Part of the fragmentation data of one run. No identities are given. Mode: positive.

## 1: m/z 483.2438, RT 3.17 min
peak_mz: 89.057,109.028,133.085,217.105,239.143,241.106,261.133,283.181,305.155,349.181,391.197,393.207,479.242,481.259
rel_int: 31,25,41,35,29,30,100,29,100,88,46,30,27,25

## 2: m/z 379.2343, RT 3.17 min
peak_mz: 89.059,133.084,196.082,242.901,249.109,260.056,281.106,298.883,301.115,314.897,321.120,359.179,368.883,375.024
rel_int: 100,61,35,46,51,36,43,41,39,36,36,49,44,44

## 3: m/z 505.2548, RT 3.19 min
peak_mz: 133.087,153.052,173.081,177.111,217.101,239.155,261.132,305.158,329.162,349.182,350.188,391.198,393.200,479.245
rel_int: 48,49,34,45,72,33,75,100,62,64,35,32,40,50

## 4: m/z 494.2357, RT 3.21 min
peak_mz: 109.028,133.083,153.056,177.112,217.103,221.135,239.150,261.130,305.161,349.181,393.206,491.244,491.750,492.252
rel_int: 54,33,38,51,44,29,37,57,38,52,87,100,96,46

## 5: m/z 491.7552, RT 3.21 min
peak_mz: 89.059,109.026,133.085,153.055,177.109,217.108,239.149,261.131,283.172,305.157,349.185,393.205,479.251,491.750
rel_int: 40,45,74,95,45,77,65,100,96,60,86,34,43,55

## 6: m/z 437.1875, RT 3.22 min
peak_mz: 189.046,207.053,233.067,251.079,277.093,392.184,403.206,403.711,404.216,406.213,414.200,414.698,415.209,435.251
rel_int: 11,12,19,23,32,9,54,7,7,8,100,16,8,9

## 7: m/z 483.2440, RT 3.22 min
peak_mz: 103.050,133.085,153.054,173.080,217.096,219.128,261.127,305.152,349.177,393.203,435.222,437.239,456.160,457.216
rel_int: 28,63,31,36,29,32,100,27,97,49,30,53,32,32

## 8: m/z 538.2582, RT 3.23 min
peak_mz: 89.057,133.086,153.055,173.077,217.111,261.131,305.158,349.185,393.215,507.498,511.283,535.269,535.775,536.260
rel_int: 22,18,18,18,18,21,63,35,28,30,19,100,27,21

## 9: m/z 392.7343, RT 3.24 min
peak_mz: 89.059,89.085,133.085,134.084,149.026,209.090,210.118,221.137,240.904,241.937,260.918,271.103,289.158,336.892
rel_int: 100,27,72,31,31,28,32,27,28,28,26,29,39,34

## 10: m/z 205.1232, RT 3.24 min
peak_mz: 162.999,163.075,164.047,178.121,186.063,186.931,188.033,188.972,194.101,196.124,197.134
rel_int: 20,23,22,100,22,13,19,10,28,18,18

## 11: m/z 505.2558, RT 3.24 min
peak_mz: 153.054,173.076,177.111,217.105,218.111,239.146,261.131,283.171,305.156,327.199,349.186,391.192,393.213,479.249
rel_int: 45,56,41,92,26,31,100,38,50,31,68,27,59,38

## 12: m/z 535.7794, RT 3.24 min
peak_mz: 173.076,177.115,217.108,251.075,261.132,285.132,305.157,329.161,349.183,393.207,394.207,437.234,511.281,535.783
rel_int: 26,37,26,27,49,35,69,53,81,31,27,38,29,100

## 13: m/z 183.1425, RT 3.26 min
peak_mz: 100.076,113.963,127.074,156.138,156.203,157.099,157.142,159.971,166.126,177.980
rel_int: 22,8,12,100,9,8,12,8,16,19

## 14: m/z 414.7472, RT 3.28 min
peak_mz: 89.058,133.087,134.086,175.104,177.111,191.109,199.119,221.135,233.077,239.148,283.167,311.097,327.204,397.237
rel_int: 60,100,16,12,37,15,11,26,34,27,11,11,12,13

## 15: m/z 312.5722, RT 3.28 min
peak_mz: 136.053,153.020,179.001,181.048,197.006,215.022,235.141,237.028,252.065,283.017,295.050,298.131,301.076,309.054
rel_int: 6,7,10,100,9,7,8,11,8,9,12,8,27,6

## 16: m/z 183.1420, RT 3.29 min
peak_mz: 97.965,100.071,108.955,131.972,142.956,146.958,155.036,156.134,158.133,159.968,161.099,165.125,177.983,183.145
rel_int: 30,65,26,23,20,29,24,29,29,29,11,65,35,100

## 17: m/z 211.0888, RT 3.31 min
peak_mz: 105.032,135.080,149.060,150.060,152.157,183.014,186.995,195.143
rel_int: 40,11,100,21,9,8,8,11

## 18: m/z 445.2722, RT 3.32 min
peak_mz: 89.058,107.068,133.085,166.090,177.111,210.117,221.142,233.068,276.153,428.266,436.776,439.250,439.754,443.173
rel_int: 60,11,100,14,46,13,10,18,17,12,20,54,27,11

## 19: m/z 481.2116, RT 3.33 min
peak_mz: 189.044,196.088,207.052,233.070,251.077,277.095,393.204,414.219,447.232,447.731,448.253,458.228,458.732,459.237
rel_int: 17,14,15,31,22,38,17,15,63,24,13,100,63,14

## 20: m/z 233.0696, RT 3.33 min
peak_mz: 108.985,109.077,192.067,202.947,203.931,215.083,219.934,227.955,231.098
rel_int: 12,27,90,100,59,45,60,17,57

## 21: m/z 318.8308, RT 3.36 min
peak_mz: 89.057,174.071,181.036,183.075,196.079,207.056,218.102,233.071,234.069,240.110,271.129,277.096,284.142,313.166
rel_int: 45,57,38,27,58,86,73,100,32,59,38,94,37,26

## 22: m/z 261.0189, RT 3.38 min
peak_mz: 173.998,182.939,206.999,217.042,218.052,225.007,225.760,226.981,227.010,242.932,243.018,243.103,244.019,257.032
rel_int: 8,12,20,14,11,22,6,9,7,9,100,12,7,9

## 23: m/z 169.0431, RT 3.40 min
peak_mz: 108.020,124.045,151.038,152.046
rel_int: 6,6,100,15

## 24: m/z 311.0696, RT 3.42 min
peak_mz: 108.044,154.060,155.068,156.011,156.076,157.078,173.059,218.023,230.079,245.104,246.103
rel_int: 22,8,9,59,100,8,10,16,6,26,6

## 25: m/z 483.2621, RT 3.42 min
peak_mz: 89.059,131.073,133.084,134.088,144.074,177.111,178.115,210.114,221.135,232.128,239.131,254.140,283.170,327.201
rel_int: 60,8,100,7,6,32,15,8,14,14,7,7,20,18

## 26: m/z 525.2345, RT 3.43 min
peak_mz: 89.060,139.042,177.111,223.154,234.140,239.148,491.267,491.784,494.259,502.250,502.750,513.786,514.792,516.784
rel_int: 48,46,91,49,44,58,65,48,58,100,53,49,61,53

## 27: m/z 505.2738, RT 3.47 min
peak_mz: 89.055,133.087,177.110,191.080,210.113,211.009,221.139,232.137,290.066,395.733,399.950,409.676,452.753,503.260
rel_int: 24,100,49,12,12,12,19,10,10,12,13,12,10,12

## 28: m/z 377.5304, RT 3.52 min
peak_mz: 89.057,133.084,137.066,152.058,166.090,177.111,189.043,207.053,218.097,233.069,240.113,251.077,262.127,277.096
rel_int: 64,100,28,29,28,35,50,42,30,60,32,54,47,75

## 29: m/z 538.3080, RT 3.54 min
peak_mz: 89.058,90.062,131.071,133.084,155.094,177.112,178.116,221.137,239.148,243.151,283.175,327.199,353.218,397.243
rel_int: 78,10,15,100,10,73,15,22,12,10,16,21,12,14

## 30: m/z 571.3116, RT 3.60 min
peak_mz: 89.063,133.086,167.067,177.116,178.110,221.150,327.131,356.129,409.887,427.456,458.819,467.828,506.163,525.292
rel_int: 28,100,34,44,35,34,28,28,25,33,42,27,36,27

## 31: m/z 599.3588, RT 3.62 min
peak_mz: 89.061,90.061,133.084,166.086,175.095,177.115,283.172,331.038,368.876,437.229,590.863,593.346,594.337,596.297
rel_int: 44,27,100,26,24,49,23,23,37,25,28,77,23,22

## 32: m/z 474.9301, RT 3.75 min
peak_mz: 89.058,131.067,133.085,155.099,175.094,177.111,178.121,221.140,225.080,232.130,243.132,265.168,283.173,327.201
rel_int: 61,6,100,14,9,94,6,19,5,6,6,10,20,15

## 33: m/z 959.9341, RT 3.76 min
peak_mz: 243.071,291.868,326.087,335.096,364.999,460.138,537.201,552.204,745.736,832.068,889.485,921.014,921.767,958.355
rel_int: 79,60,70,60,67,66,87,67,69,68,100,72,61,62

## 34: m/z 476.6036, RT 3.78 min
peak_mz: 95.045,133.083,177.103,221.138,245.082,254.147,352.873,361.189,417.147,424.040,436.137,445.195,460.855,466.687
rel_int: 24,100,47,49,29,25,23,23,26,31,31,23,27,25

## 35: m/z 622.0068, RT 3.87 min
peak_mz: 177.110,230.908,292.920,398.856,415.975,417.842,467.345,475.989,477.995,489.804,564.178,584.874,603.186,620.417
rel_int: 100,47,66,55,44,41,43,45,89,53,48,48,43,42

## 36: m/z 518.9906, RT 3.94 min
peak_mz: 88.046,133.085,161.064,166.088,177.110,232.129,283.175,286.166,444.445,469.235,498.504,499.008,503.332,507.507
rel_int: 22,64,35,23,100,26,49,23,22,22,38,26,22,26

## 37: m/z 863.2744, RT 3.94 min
peak_mz: 179.071,289.088,311.005,413.090,453.171,497.223,637.227,674.934,684.017,703.965,706.177,707.195,769.731,861.305
rel_int: 71,61,54,59,64,67,71,62,68,54,54,59,58,100

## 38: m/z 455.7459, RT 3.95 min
peak_mz: 89.059,133.086,164.104,165.109,167.071,193.025,195.098,243.148,415.262,422.125,435.009,437.235,441.146,453.252
rel_int: 63,100,24,22,28,21,24,21,20,24,25,23,30,24

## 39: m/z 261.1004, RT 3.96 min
peak_mz: 189.090,195.017,204.135,243.197,246.007,248.962
rel_int: 61,51,65,67,90,100

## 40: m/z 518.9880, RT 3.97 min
peak_mz: 183.079,192.082,212.032,253.062,342.827,378.115,431.013,488.254,489.014,498.489,498.994,507.493,507.678,514.961
rel_int: 21,19,25,15,16,15,20,17,21,69,18,100,17,17

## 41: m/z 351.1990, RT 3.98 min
peak_mz: 133.080,184.989,264.117,264.152,272.910,278.862,291.196,297.038,300.799,306.097,331.211,349.197,349.235,349.295
rel_int: 35,54,56,36,36,58,28,33,12,45,48,100,68,45

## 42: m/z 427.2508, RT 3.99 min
peak_mz: 123.114,170.992,180.003,222.927,224.128,270.105,293.876,323.071,335.093,335.116,384.738,402.123,413.805,425.130
rel_int: 67,65,71,77,67,62,70,60,78,63,100,62,65,67

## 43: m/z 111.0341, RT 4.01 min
peak_mz: 74.974,87.006,97.026,100.033
rel_int: 49,81,100,81

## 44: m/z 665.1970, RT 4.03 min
peak_mz: 161.057,192.074,294.092,307.173,374.107,440.139,485.859,503.180,506.218,559.693,572.499,611.366,612.091,652.819
rel_int: 56,75,65,57,69,100,61,68,69,59,75,63,66,61

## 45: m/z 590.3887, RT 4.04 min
peak_mz: 89.056,95.049,117.086,133.086,177.106,178.116,254.127,267.173,271.126,322.884,379.881,382.903,455.439,588.815
rel_int: 100,40,72,78,62,50,39,38,39,39,47,40,38,40

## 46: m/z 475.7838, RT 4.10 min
peak_mz: 89.060,91.073,103.073,133.086,144.075,147.100,158.092,199.095,295.932,324.080,346.145,389.117,403.219,465.558
rel_int: 51,29,100,63,30,50,29,39,28,31,25,32,30,36

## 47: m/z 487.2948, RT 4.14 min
peak_mz: 103.073,117.089,147.103,155.096,218.099,297.183,402.469,425.217,437.930,461.150,471.137,485.121,485.278,485.782
rel_int: 75,28,40,38,32,35,27,26,28,33,28,34,100,56

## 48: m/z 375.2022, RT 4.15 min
peak_mz: 103.076,187.115,225.088,228.117,235.094,247.152,253.980,297.104,352.926,355.038,357.197,360.441,372.710,373.221
rel_int: 100,52,37,42,36,42,59,38,37,44,65,39,73,45

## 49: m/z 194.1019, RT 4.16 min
peak_mz: 95.088,99.078,109.065,117.043,133.098,147.122,149.129,158.969,167.031,174.976,176.103,176.977,181.055,185.101
rel_int: 20,14,18,14,13,19,19,32,13,25,20,100,10,16

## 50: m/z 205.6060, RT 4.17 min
peak_mz: 134.940,151.013,161.131,162.105,170.954,175.079,176.095,185.101,186.107,194.103,199.063,200.036,201.041,203.112
rel_int: 23,23,22,24,18,17,100,49,28,68,23,16,24,84

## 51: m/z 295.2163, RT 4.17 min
peak_mz: 99.078,119.086,125.096,135.115,149.133,151.110,159.128,163.113,173.146,179.139,189.115,259.204,277.216,278.216
rel_int: 19,15,13,11,20,29,11,14,9,11,26,15,100,15

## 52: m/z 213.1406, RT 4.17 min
peak_mz: 81.068,121.102,133.103,139.111,149.132,159.118,160.118,172.107,176.094,177.129,193.030,195.138,195.187,203.108
rel_int: 18,22,16,12,29,28,13,20,19,29,14,100,13,22

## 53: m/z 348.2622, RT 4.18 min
peak_mz: 95.082,149.128,173.117,175.154,195.134,200.036,213.149,214.153,277.214,287.128,294.079,295.228,296.227,339.172
rel_int: 19,36,100,23,48,19,59,22,64,20,20,91,22,19

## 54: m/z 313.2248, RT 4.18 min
peak_mz: 109.101,115.091,119.084,160.123,173.117,189.107,205.118,231.211,277.214,294.059,295.126,295.232,296.150,308.920
rel_int: 65,22,27,26,81,70,26,30,77,27,46,100,26,24

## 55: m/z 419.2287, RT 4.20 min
peak_mz: 95.085,103.076,117.092,134.087,167.068,173.099,177.112,217.086,267.222,269.188,299.202,384.877,389.218,417.240
rel_int: 31,100,39,30,33,35,45,31,32,38,41,36,36,53

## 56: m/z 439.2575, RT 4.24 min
peak_mz: 89.061,103.074,133.084,147.098,155.067,191.129,192.120,209.127,274.142,297.154,315.186,319.368,360.374,437.240
rel_int: 31,100,35,14,13,16,14,12,16,13,12,14,18,13

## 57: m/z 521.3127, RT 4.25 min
peak_mz: 95.011,115.071,217.088,275.087,285.110,317.102,337.945,356.333,375.763,428.847,438.781,472.347,507.493,507.992
rel_int: 29,28,44,33,30,32,34,36,37,29,34,29,100,45

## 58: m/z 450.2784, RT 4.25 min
peak_mz: 87.048,89.061,103.076,117.091,118.091,133.091,161.119,164.105,177.110,235.158,237.166,340.355,421.911,448.261
rel_int: 37,48,95,47,30,34,64,35,43,38,32,32,33,100

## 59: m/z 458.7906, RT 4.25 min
peak_mz: 100.088,103.075,117.090,133.084,147.106,161.115,177.115,223.151,249.169,259.117,297.180,420.468,420.838,433.241
rel_int: 26,100,60,54,72,56,62,35,42,23,28,25,27,36

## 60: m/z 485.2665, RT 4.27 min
peak_mz: 103.075,117.088,147.099,167.103,177.110,195.114,202.122,221.144,226.891,316.305,386.881,482.274,482.776,483.299
rel_int: 100,28,29,20,33,40,25,28,22,21,29,38,96,62

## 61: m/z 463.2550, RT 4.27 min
peak_mz: 103.076,117.093,177.108,200.100,210.110,268.166,325.340,349.193,356.813,401.252,438.206,446.860,460.251,460.787
rel_int: 100,45,38,31,30,32,36,30,31,34,33,30,39,41

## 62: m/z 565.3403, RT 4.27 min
peak_mz: 133.084,212.085,275.123,279.112,312.065,350.040,402.325,448.028,487.129,489.338,514.575,520.829,546.967,563.206
rel_int: 100,37,47,37,39,38,38,36,39,50,35,46,37,42

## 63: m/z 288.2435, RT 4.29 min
peak_mz: 111.113,169.161,175.013,189.061,195.191,214.927,222.220,223.223,230.928,235.202,252.231,253.233,270.241,286.157
rel_int: 9,18,12,11,13,13,33,16,10,9,100,40,40,12

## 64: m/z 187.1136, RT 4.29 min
peak_mz: 118.068,149.126,152.952,160.051,169.123
rel_int: 100,20,47,67,64

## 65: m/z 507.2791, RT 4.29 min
peak_mz: 89.061,103.074,118.095,133.087,147.100,235.154,246.145,290.681,451.491,480.500,498.491,504.284,504.814,505.325
rel_int: 26,100,27,40,63,29,60,24,24,25,52,71,76,56

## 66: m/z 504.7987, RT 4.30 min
peak_mz: 99.082,103.074,117.089,133.084,147.100,177.111,191.126,221.134,249.164,290.177,297.189,317.232,369.389,456.822
rel_int: 12,100,30,44,46,18,10,21,12,10,14,10,10,10

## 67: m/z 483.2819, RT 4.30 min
peak_mz: 89.058,102.070,103.073,117.089,137.058,161.113,180.106,217.130,239.140,327.200,391.017,403.224,447.830,464.871
rel_int: 56,40,74,100,48,49,50,69,38,39,45,41,38,50

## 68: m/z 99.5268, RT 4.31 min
peak_mz: 88.021,91.025,96.007,97.006,97.027,98.024
rel_int: 100,70,90,50,74,82

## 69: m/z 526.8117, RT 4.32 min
peak_mz: 89.057,103.075,117.090,133.085,147.101,161.115,177.111,202.115,221.137,224.132,297.192,411.443,458.134,524.342
rel_int: 30,100,42,49,52,25,15,10,16,17,10,10,11,27

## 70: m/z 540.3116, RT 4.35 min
peak_mz: 89.059,90.061,103.076,117.091,125.863,133.084,147.101,173.117,177.114,191.129,243.121,322.892,327.205,507.498
rel_int: 49,27,79,33,29,85,100,44,34,28,28,26,39,31

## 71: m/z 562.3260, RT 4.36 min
peak_mz: 89.059,103.073,117.090,133.084,147.101,173.098,177.111,180.104,195.110,217.119,218.122,221.135,246.147,253.163
rel_int: 12,100,23,29,43,13,27,18,19,11,11,14,10,11

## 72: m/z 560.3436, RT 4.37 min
peak_mz: 89.057,103.075,117.090,118.093,133.086,147.104,161.118,175.096,177.111,209.149,231.156,557.322,558.331,558.825
rel_int: 40,100,37,20,21,55,13,31,20,12,14,18,72,76

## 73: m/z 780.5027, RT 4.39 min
peak_mz: 89.059,103.075,117.092,129.090,137.064,167.067,187.139,198.067,339.856,526.926,619.188,713.933,718.427,777.426
rel_int: 41,55,100,35,37,42,47,48,37,41,37,41,39,38

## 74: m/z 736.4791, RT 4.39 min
peak_mz: 133.082,152.060,210.116,250.171,289.087,309.198,355.190,398.853,517.517,529.314,537.020,637.260,685.231,733.724
rel_int: 100,77,83,71,66,61,71,79,95,82,74,67,88,72

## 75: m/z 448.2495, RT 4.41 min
peak_mz: 89.059,103.075,117.090,133.084,147.102,158.091,177.110,187.112,191.129,209.133,429.189,445.262,445.779,446.261
rel_int: 19,100,47,39,78,22,40,31,15,15,21,18,49,19

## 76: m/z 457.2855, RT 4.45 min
peak_mz: 87.046,101.060,103.075,117.091,133.084,134.088,147.099,157.120,161.118,177.110,191.123,195.110,283.177,455.267
rel_int: 11,11,100,54,55,11,48,11,12,37,13,20,17,27

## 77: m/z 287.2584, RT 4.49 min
peak_mz: 226.215,227.221,270.243
rel_int: 100,16,17

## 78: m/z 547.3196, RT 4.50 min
peak_mz: 89.059,103.075,117.090,131.108,133.085,147.101,148.105,161.116,175.093,177.111,180.103,191.129,209.129,221.139
rel_int: 22,100,49,6,46,55,10,21,8,34,10,16,6,6

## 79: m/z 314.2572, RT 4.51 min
peak_mz: 95.083,149.129,173.136,174.151,187.147,195.177,248.238,248.869,258.223,260.235,278.247,279.248,284.940,296.264
rel_int: 8,6,7,7,7,8,18,7,14,8,100,26,6,22

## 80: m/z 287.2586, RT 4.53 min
peak_mz: 140.995,226.057,226.217,227.218,270.247,271.009,271.171,276.198
rel_int: 5,8,100,11,7,5,11,6

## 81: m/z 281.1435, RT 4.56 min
peak_mz: 107.048,131.083,133.064,147.077,158.107,163.077,183.077,199.073,209.098,211.083,212.072,225.091,239.102,263.139
rel_int: 52,28,100,25,34,34,27,32,24,81,26,32,22,30

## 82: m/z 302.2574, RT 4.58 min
peak_mz: 184.174,200.197,236.233,264.234,266.248,267.251,284.257
rel_int: 4,4,9,6,100,20,28

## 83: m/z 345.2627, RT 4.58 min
peak_mz: 226.216,227.219
rel_int: 100,17

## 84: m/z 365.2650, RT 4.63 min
peak_mz: 126.052,172.984,177.106,224.119,240.231,241.235,256.179,262.215,263.220,305.147,307.272,308.277,321.281,363.173
rel_int: 27,8,7,7,69,9,7,47,9,6,100,37,7,7

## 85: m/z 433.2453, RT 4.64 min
peak_mz: 89.057,103.075,131.105,136.083,147.103,149.102,159.025,161.113,162.105,187.108,191.125,240.232,430.750,431.261
rel_int: 34,100,41,39,60,41,37,42,35,40,43,62,42,43

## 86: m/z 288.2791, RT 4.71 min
peak_mz: 103.093,172.166,202.130,213.160,220.905,241.233,242.247,248.231,254.248,266.006,269.032,271.007,272.253,286.291
rel_int: 20,17,17,24,18,17,19,18,71,22,20,18,100,49

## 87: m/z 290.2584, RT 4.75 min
peak_mz: 93.073,102.092,106.086,109.098,229.892,236.236,254.243,271.079,272.011,272.258,273.188,273.264,286.692,288.289
rel_int: 13,17,18,24,24,10,15,14,11,100,25,14,12,56

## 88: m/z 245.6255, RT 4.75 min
peak_mz: 168.175,194.962,204.000,212.231,214.113,220.070,222.012,223.117,233.984,234.123,234.744,240.020,243.202,244.007
rel_int: 28,26,35,25,100,36,14,31,29,30,20,84,26,30

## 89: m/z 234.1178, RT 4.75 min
peak_mz: 136.937,160.960,176.952,180.917,188.978,191.966,196.973,212.978,214.039,216.110,224.074,225.124,232.055,232.125
rel_int: 62,82,63,53,69,73,41,63,100,84,66,61,37,100

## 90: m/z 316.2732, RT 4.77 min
peak_mz: 250.250,260.237,262.254,263.237,278.250,280.263,281.265,298.272,299.274
rel_int: 13,4,5,5,5,100,19,26,4

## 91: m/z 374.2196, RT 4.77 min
peak_mz: 160.986,206.047,219.104,228.062,233.071,252.881,273.895,309.171,312.375,318.118,320.874,329.883,330.874,345.885
rel_int: 100,20,24,20,20,30,20,22,24,28,20,27,23,20

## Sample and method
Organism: Homo sapiens
Mass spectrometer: maXis
Clinical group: healthy
Extract: ethanol-water 1:1
Method: C18 reverse phase, ESI positive, maXis
Material: facial skin swab
Project: Shiseido skin samples
Repository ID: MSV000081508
